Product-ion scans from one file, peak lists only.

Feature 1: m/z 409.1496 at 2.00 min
161.059 47
159.080 49
157.101 69
156.093 38
155.085 55
145.101 72
145.064 52
143.085 76
142.077 52
141.070 56
133.064 44
131.085 47
129.070 91
128.062 55
119.085 45
119.049 37
117.070 67
115.054 34
113.096 83
111.080 55
107.049 43
105.070 100
